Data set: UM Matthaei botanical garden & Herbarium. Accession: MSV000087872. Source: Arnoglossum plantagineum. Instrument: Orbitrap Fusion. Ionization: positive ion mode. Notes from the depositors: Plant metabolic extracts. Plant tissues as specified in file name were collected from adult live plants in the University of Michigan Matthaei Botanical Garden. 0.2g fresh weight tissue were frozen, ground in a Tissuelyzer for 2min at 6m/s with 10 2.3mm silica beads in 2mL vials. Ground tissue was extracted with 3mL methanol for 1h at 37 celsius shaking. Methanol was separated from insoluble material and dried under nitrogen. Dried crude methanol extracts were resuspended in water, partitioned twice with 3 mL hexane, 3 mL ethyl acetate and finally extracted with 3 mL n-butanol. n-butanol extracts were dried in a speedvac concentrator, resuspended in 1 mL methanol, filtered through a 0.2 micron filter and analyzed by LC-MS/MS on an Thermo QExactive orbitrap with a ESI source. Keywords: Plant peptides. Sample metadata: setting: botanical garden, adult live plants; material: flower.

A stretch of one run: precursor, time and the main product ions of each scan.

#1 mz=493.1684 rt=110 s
250.0799:999 134.0327:879 266.0755:425 266.0531:360 150.0068:55 334.7834:30 334.8224:21

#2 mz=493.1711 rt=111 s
250.0800:999 134.0327:809 266.0534:541 266.0757:465 150.0068:70

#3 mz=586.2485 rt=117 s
424.1969:999 586.2501:808 140.0684:161 334.7797:90 334.8205:53 364.1744:47 150.0919:32 82.9298:28 550.0794:27 513.0894:26

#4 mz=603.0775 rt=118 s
603.0775:999 334.7778:130 547.0858:106 334.8159:72 153.0191:58 289.7293:56 303.0482:55 334.8355:54 230.9699:54 575.0801:52 445.4946:51 137.0234:50 71.9051:43

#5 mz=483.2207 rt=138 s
126.0664:999 242.1138:148 334.7949:46 451.1579:46 334.8272:33 334.7610:29

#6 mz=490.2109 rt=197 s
310.1473:999 266.1215:193 248.1105:149 292.1365:147 274.1267:49 334.8491:48 334.8065:45 490.2123:27 328.1599:24

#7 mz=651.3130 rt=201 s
188.0708:999 205.0975:619 447.1351:112 334.7940:96 231.1387:89 334.8283:70 249.1488:69 213.1276:56 334.7576:50 334.8526:45 261.0553:44 230.8060:43 267.1260:43 166.1292:42 146.0603:38 137.8396:37 62.9632:34 103.1347:33

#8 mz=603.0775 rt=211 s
603.0767:999 334.8093:156 547.0881:132 575.0773:98 334.7717:97 334.8628:76 168.9763:61 583.7086:60 347.9662:59 532.1850:57 161.0605:53 153.0180:51 192.0876:50 84.9414:45 120.0692:45

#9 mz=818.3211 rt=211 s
446.1790:999 150.0913:277 395.1308:184 122.0603:48 515.9992:24 87.1189:23 184.0885:22 206.1120:22 210.7573:20

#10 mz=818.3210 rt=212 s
446.1790:999 150.0917:318 395.1320:215 334.8057:172 334.7695:95 551.2993:67 746.1506:61 635.9123:59 133.1277:59 150.0809:56 594.2688:56 334.8627:52

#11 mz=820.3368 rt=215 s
446.1788:999 397.1474:763 150.0917:371 334.7949:148 334.8335:91 746.2061:85 122.0599:68 356.1504:67 745.0205:58 334.9146:56 769.3562:52 417.6613:51 178.9438:51 214.1701:49 115.9393:45

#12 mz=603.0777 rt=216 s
603.0778:999 547.0894:135 334.7982:123 334.8515:55 334.7616:53 575.0833:52 341.0654:44 303.0487:43 542.5970:40 82.9138:33 176.8287:30 114.9334:30 84.0543:27
